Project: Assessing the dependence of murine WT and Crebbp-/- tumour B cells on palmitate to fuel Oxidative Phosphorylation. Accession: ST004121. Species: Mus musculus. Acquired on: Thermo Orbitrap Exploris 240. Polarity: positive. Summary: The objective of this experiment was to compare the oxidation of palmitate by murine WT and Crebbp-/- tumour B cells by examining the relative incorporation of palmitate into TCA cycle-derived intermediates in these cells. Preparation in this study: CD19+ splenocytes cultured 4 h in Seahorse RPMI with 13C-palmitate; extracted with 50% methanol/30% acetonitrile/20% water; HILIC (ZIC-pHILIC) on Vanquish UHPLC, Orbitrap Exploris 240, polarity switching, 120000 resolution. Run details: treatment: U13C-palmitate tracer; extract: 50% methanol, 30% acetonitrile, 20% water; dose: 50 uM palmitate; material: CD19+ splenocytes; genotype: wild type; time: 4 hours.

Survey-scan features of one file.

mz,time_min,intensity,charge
258.206,4.53,5.3e4,-
243.159,4.53,4.6e4,-
204.118,4.55,3.5e5,-
204.117,4.55,3.5e5,-
242.223,4.55,8.4e4,-
189.139,4.55,5.4e4,-
152.093,4.56,1.8e5,-
204.082,4.56,6.8e4,-
212.033,4.56,6.3e4,-
271.227,4.56,5.0e4,-
396.169,4.56,4.6e4,-
215.094,4.58,1.7e5,-
434.039,4.58,1.0e5,-
316.069,4.58,8.6e4,-
338.342,4.58,4.9e4,-
496.421,4.58,4.9e4,-
110.071,4.58,4.9e4,-
300.202,4.58,4.7e4,-
204.135,4.58,4.6e4,-
207.133,4.61,7.0e5,-
492.187,4.61,4.7e4,-
392.207,4.61,4.6e4,-
204.118,4.63,2.2e5,-
241.144,4.63,4.5e4,-
174.112,4.64,4.8e4,-
188.128,4.66,4.9e4,-
189.087,4.66,4.7e4,-
487.285,4.67,5.5e4,-
207.065,4.67,5.4e4,-
277.155,4.70,4.5e4,-
514.312,4.72,1.5e5,1
86.097,4.73,6.5e5,-
343.190,4.73,1.7e5,-
85.076,4.75,6.9e5,-
98.071,4.75,4.7e5,-
103.087,4.75,3.9e5,-
119.082,4.75,2.1e5,-
124.087,4.75,1.9e5,-
101.071,4.75,1.7e5,-
214.107,4.77,5.2e4,-
269.088,4.80,9.5e4,-
283.165,4.80,6.6e4,-
209.128,4.80,4.8e4,-
85.076,4.81,9.1e5,-
103.087,4.81,6.0e5,-
98.071,4.81,4.3e5,-
140.082,4.81,5.3e4,-
212.089,4.83,3.8e5,-
137.046,4.83,6.5e4,-
212.107,4.84,7.2e4,-
291.070,4.84,5.3e4,-
229.143,4.84,4.7e4,-
225.148,4.86,5.9e4,-
187.097,4.86,4.7e4,-
186.222,4.87,1.7e5,-
168.123,4.89,4.5e4,-
104.053,4.91,7.5e4,-
227.128,4.91,4.6e4,-
133.032,4.92,1.3e5,-
361.146,4.94,1.1e5,-
194.118,4.95,8.3e5,-
468.390,4.95,5.4e4,-
283.263,4.97,4.9e4,-
85.076,4.98,2.4e5,-
98.071,4.98,2.2e5,-
103.087,4.98,1.8e5,-
124.087,4.98,7.2e4,-
224.092,4.98,5.3e4,-
250.209,4.98,4.5e4,-
394.046,5.00,7.6e4,-
202.144,5.01,5.2e4,-
252.163,5.03,5.8e5,1
212.114,5.03,6.3e4,-
486.281,5.05,1.9e5,-
166.975,5.05,5.9e4,-
342.202,5.05,5.5e4,-
194.118,5.06,9.0e5,-
353.207,5.06,1.3e5,-
251.159,5.06,5.6e4,-
135.067,5.06,4.6e4,-
215.094,5.09,1.8e5,-
123.055,5.11,1.1e5,-
212.088,5.12,4.0e5,-
340.619,5.12,4.9e4,-
128.107,5.17,4.8e4,-
139.050,5.19,2.2e5,-
138.055,5.19,1.3e5,-
212.137,5.19,7.0e4,-
205.097,5.20,5.0e5,-
527.157,5.20,5.7e4,-
212.079,5.20,5.5e4,-
188.071,5.22,3.4e5,1
76.076,5.22,4.6e4,-
416.185,5.23,1.1e5,-
224.113,5.25,7.6e4,-
295.165,5.26,4.5e4,-
184.097,5.28,4.5e4,-
172.110,5.29,5.2e4,-
166.086,5.31,6.7e4,-
172.116,5.33,4.3e5,-
212.088,5.33,4.2e5,-
383.205,5.33,1.1e5,-
171.102,5.33,4.6e4,-
104.107,5.34,5.1e4,-
171.116,5.36,8.1e4,-
657.256,5.37,1.0e5,-
642.186,5.39,4.6e4,-
105.074,5.42,1.9e5,-
455.181,5.42,1.3e5,-
244.093,5.42,1.1e5,-
616.288,5.42,5.9e4,-
98.071,5.43,2.1e5,-
85.076,5.43,1.3e5,-
413.683,5.43,5.1e4,-
420.332,5.43,4.6e4,-
315.159,5.47,9.4e5,-
382.201,5.47,6.8e5,-
204.123,5.47,5.0e5,-
656.253,5.47,3.7e5,-
215.094,5.47,2.0e5,-
206.130,5.47,1.9e5,-
405.173,5.47,1.1e5,-
249.123,5.47,6.5e4,-
281.150,5.47,5.9e4,-
128.082,5.48,1.6e5,-
211.133,5.48,5.4e4,-
143.082,5.50,5.0e4,-
126.055,5.50,4.9e4,-
212.088,5.51,4.9e5,-
316.162,5.51,1.3e5,-
256.059,5.51,8.0e4,-
171.108,5.51,4.5e4,-
645.127,5.53,7.7e4,-
271.227,5.53,5.3e4,-
212.111,5.54,6.2e4,-
461.139,5.56,1.1e5,-
427.154,5.56,6.1e4,-
239.164,5.56,5.1e4,-
550.709,5.57,1.8e5,-
759.223,5.57,4.7e4,-
425.179,5.59,3.2e5,-
317.154,5.59,5.4e4,-
118.086,5.61,8.8e5,-
127.050,5.61,3.0e5,-
176.092,5.61,7.9e4,-
656.754,5.61,6.9e4,-
447.161,5.62,1.4e5,-
467.147,5.62,6.6e4,-
215.094,5.64,2.4e5,-
326.160,5.64,5.5e4,-
183.138,5.64,4.7e4,-
127.140,5.65,6.8e5,-
136.087,5.65,8.1e4,-
200.128,5.65,4.9e4,-
125.130,5.67,4.9e5,-
235.080,5.67,3.2e5,-
420.332,5.67,4.9e4,-
126.132,5.68,1.4e5,-
216.066,5.68,7.2e4,-
173.117,5.68,5.3e4,-
316.285,5.68,5.0e4,-
339.621,5.70,4.1e5,-
198.124,5.70,1.0e5,-
166.107,5.70,7.3e4,-
290.073,5.70,6.7e4,-
537.139,5.71,6.1e4,-
216.095,5.71,4.9e4,-
253.180,5.71,4.7e4,-
492.187,5.71,4.6e4,-
126.133,5.73,2.6e5,-
72.081,5.73,1.5e5,-
579.278,5.73,8.7e4,-
381.188,5.73,8.4e4,-
197.154,5.73,5.5e4,-
251.054,5.73,5.4e4,-
84.045,5.73,5.1e4,-
236.081,5.73,4.7e4,-
510.353,5.73,4.5e4,-
212.088,5.75,7.3e5,-
212.107,5.75,1.3e5,-
505.222,5.75,1.2e5,-
204.114,5.75,9.0e4,-
410.184,5.75,7.2e4,-
277.199,5.75,6.7e4,-
513.326,5.75,6.1e4,-
149.023,5.75,6.1e4,-
447.692,5.75,5.6e4,-
342.218,5.75,5.4e4,-
142.098,5.75,4.7e4,-
168.069,5.76,1.8e5,-
193.095,5.76,1.2e5,-
336.148,5.76,1.1e5,-
315.301,5.76,9.8e4,-
536.141,5.76,9.5e4,2
438.179,5.76,9.4e4,-
416.028,5.76,9.2e4,-
439.211,5.76,6.6e4,-
230.159,5.76,5.6e4,-
175.133,5.76,5.3e4,-
264.159,5.76,4.9e4,-
